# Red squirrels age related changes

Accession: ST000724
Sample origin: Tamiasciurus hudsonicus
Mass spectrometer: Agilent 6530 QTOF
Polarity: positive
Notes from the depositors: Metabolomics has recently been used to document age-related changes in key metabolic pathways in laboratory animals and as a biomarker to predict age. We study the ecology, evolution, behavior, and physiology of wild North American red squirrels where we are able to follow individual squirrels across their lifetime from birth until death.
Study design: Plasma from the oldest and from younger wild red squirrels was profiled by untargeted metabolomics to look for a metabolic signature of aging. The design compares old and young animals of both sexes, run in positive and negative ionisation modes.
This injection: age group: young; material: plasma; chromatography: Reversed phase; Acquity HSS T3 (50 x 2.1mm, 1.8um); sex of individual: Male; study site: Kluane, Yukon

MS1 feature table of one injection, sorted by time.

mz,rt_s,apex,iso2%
568.324,996,3.1e3,-
387.181,998,1.1e4,-
404.208,998,6.4e3,-
291.160,999,2.8e3,-
295.155,1000,3.8e3,-
186.985,1000,2.8e3,-
223.167,1001,8.6e3,-
289.177,1002,3.3e3,-
237.147,1002,3.2e3,-
227.165,1003,9.5e3,-
213.149,1003,4.0e3,-
195.138,1004,1.4e4,-
167.077,1004,2.6e3,-
235.132,1004,6.7e3,-
271.090,1005,3.9e3,-
263.129,1006,6.9e3,-
401.249,1006,3.4e3,-
240.069,1006,2.8e3,-
194.118,1007,1.8e4,-
201.185,1008,5.6e3,-
223.167,1008,1.3e4,-
584.356,1008,7.2e3,-
552.330,1009,6.5e3,-
183.174,1009,3.4e3,-
197.095,1009,6.2e3,-
550.315,1009,3.7e3,-
176.115,1010,9.2e3,-
139.966,1011,3.5e3,-
373.203,1011,3.5e3,-
571.216,1011,5.7e3,11
680.338,1012,5.4e3,-
249.153,1012,3.3e3,-
107.029,1012,3.3e3,-
279.159,1013,3.0e3,-
680.004,1013,5.9e3,-
257.116,1014,3.4e3,-
140.994,1015,2.7e3,-
281.212,1016,1.1e4,-
248.100,1016,4.0e3,-
183.173,1016,2.7e3,-
